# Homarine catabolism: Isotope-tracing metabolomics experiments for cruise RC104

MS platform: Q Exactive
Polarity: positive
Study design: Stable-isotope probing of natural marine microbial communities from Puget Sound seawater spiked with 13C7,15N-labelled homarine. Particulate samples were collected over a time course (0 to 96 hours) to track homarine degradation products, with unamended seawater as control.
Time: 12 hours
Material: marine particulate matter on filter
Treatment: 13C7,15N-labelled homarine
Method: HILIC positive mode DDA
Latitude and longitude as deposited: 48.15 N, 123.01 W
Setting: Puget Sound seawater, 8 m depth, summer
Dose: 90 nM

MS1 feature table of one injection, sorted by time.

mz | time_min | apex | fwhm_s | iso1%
133.0633 | 11.48 | 7.4e3 | 10 | -
149.0136 | 11.48 | 6.9e3 | 13 | -
337.0836 | 11.50 | 1.8e4 | 17 | -
189.2075 | 11.50 | 1.8e4 | 24 | -
268.0455 | 11.50 | 1.6e4 | 18 | -
83.0658 | 11.50 | 1.1e4 | 47 | -
201.2075 | 11.50 | 9.7e3 | 18 | -
278.9951 | 11.50 | 9.7e3 | 13 | -
251.0816 | 11.50 | 8.6e3 | 17 | -
174.0112 | 11.50 | 8.2e3 | 18 | -
284.1065 | 11.50 | 8.1e3 | 12 | -
158.1541 | 11.50 | 7.3e3 | 15 | -
304.2482 | 11.50 | 7.2e3 | 25 | -
230.0446 | 11.53 | 5.1e4 | 21 | 16
156.9907 | 11.53 | 4.8e4 | 188 | -
182.0333 | 11.53 | 2.5e4 | 10 | -
167.0487 | 11.53 | 1.2e4 | 14 | -
113.0713 | 11.53 | 1.2e4 | 31 | -
403.1937 | 11.53 | 1.1e4 | 23 | -
171.0799 | 11.53 | 9.3e3 | 24 | -
141.0222 | 11.53 | 7.2e3 | 17 | -
230.2479 | 11.53 | 7.1e3 | 14 | -
148.0040 | 11.55 | 6.7e4 | 22 | -
244.9881 | 11.55 | 3.0e4 | 22 | -
152.0377 | 11.55 | 2.2e4 | 21 | -
229.0106 | 11.55 | 2.0e4 | 24 | -
304.0125 | 11.55 | 1.6e4 | 20 | -
198.0112 | 11.55 | 1.6e4 | 14 | -
152.0291 | 11.55 | 1.2e4 | 20 | -
290.2689 | 11.55 | 8.3e3 | 57 | -
210.0474 | 11.55 | 8.0e3 | 14 | -
294.9725 | 11.55 | 7.3e3 | 12 | -
134.1177 | 11.55 | 6.8e3 | 17 | -
169.9859 | 11.57 | 4.0e4 | 24 | -
165.0641 | 11.57 | 1.2e4 | 35 | -
396.3948 | 11.57 | 1.1e4 | 115 | -
127.0215 | 11.57 | 7.1e3 | 13 | -
96.0449 | 11.57 | 7.1e3 | 7 | -
195.0687 | 11.60 | 4.0e4 | 15 | -
204.9956 | 11.60 | 2.0e4 | 21 | -
203.9616 | 11.60 | 1.3e4 | 20 | -
83.0152 | 11.60 | 8.6e3 | 32 | -
127.0196 | 11.60 | 7.3e3 | 18 | -
261.1434 | 11.60 | 7.3e3 | 25 | -
134.0966 | 11.60 | 7.3e3 | 13 | -
132.0430 | 11.60 | 7.2e3 | 10 | -
250.0472 | 11.62 | 1.3e4 | 20 | -
189.0180 | 11.62 | 9.9e3 | 24 | -
234.0696 | 11.62 | 8.2e3 | 17 | -
269.9332 | 11.65 | 9.7e3 | 14 | -
211.0523 | 11.65 | 9.6e3 | 20 | -
219.9893 | 11.65 | 7.8e3 | 24 | -
228.2323 | 11.65 | 7.8e3 | 20 | -
302.9785 | 11.65 | 7.3e3 | 20 | -
275.0713 | 11.67 | 3.7e4 | 16 | -
110.0274 | 11.67 | 2.5e4 | 14 | -
275.1238 | 11.67 | 1.6e4 | 14 | -
140.0471 | 11.67 | 1.3e4 | 17 | -
126.0414 | 11.67 | 1.3e4 | 137 | -
74.0931 | 11.67 | 6.7e3 | 26 | -
202.1074 | 11.69 | 3.2e4 | 19 | -
282.1183 | 11.69 | 3.0e4 | 20 | -
291.0685 | 11.69 | 1.5e4 | 24 | -
199.0414 | 11.69 | 1.0e4 | 30 | -
195.0879 | 11.69 | 7.0e3 | 17 | -
132.1020 | 11.72 | 6.3e4 | 6 | -
204.1231 | 11.72 | 4.0e4 | 21 | -
158.9862 | 11.72 | 2.0e4 | 124 | -
194.1024 | 11.72 | 9.5e3 | 13 | -
158.9811 | 11.72 | 8.1e3 | 7 | -
81.5212 | 11.72 | 7.8e3 | 24 | -
74.0607 | 11.74 | 3.5e4 | 25 | -
182.0332 | 11.74 | 2.2e4 | 21 | -
124.0376 | 11.74 | 1.3e4 | 174 | -
166.0499 | 11.74 | 7.1e3 | 23 | -
178.9031 | 11.76 | 1.5e4 | 44 | -
225.0295 | 11.76 | 1.0e4 | 59 | -
239.0214 | 11.76 | 8.8e3 | 8 | -
182.0274 | 11.76 | 8.3e3 | 14 | -
232.9838 | 11.76 | 7.6e3 | 34 | -
132.1496 | 11.76 | 7.3e3 | 26 | -
216.1230 | 11.76 | 6.9e3 | 21 | -
179.0638 | 11.76 | 6.8e3 | 14 | -
102.0554 | 11.79 | 2.7e4 | 20 | -
286.1132 | 11.79 | 1.9e4 | 21 | -
121.9733 | 11.79 | 8.6e3 | 44 | -
281.9209 | 11.79 | 7.4e3 | 40 | -
101.0714 | 11.81 | 6.1e4 | 21 | -
89.0554 | 11.81 | 1.6e4 | 18 | -
225.0207 | 11.81 | 1.4e4 | 58 | -
249.0308 | 11.81 | 9.8e3 | 14 | -
284.0403 | 11.81 | 9.8e3 | 13 | -
289.9170 | 11.81 | 9.1e3 | 39 | -
114.9556 | 11.81 | 7.1e3 | 23 | -
181.0309 | 11.84 | 6.7e4 | 34 | -
148.0734 | 11.84 | 6.4e4 | 18 | 11
169.0584 | 11.84 | 4.9e4 | 18 | -
135.0667 | 11.84 | 4.8e4 | 18 | -
171.0764 | 11.84 | 4.8e4 | 16 | -
146.0924 | 11.84 | 4.6e4 | 16 | -
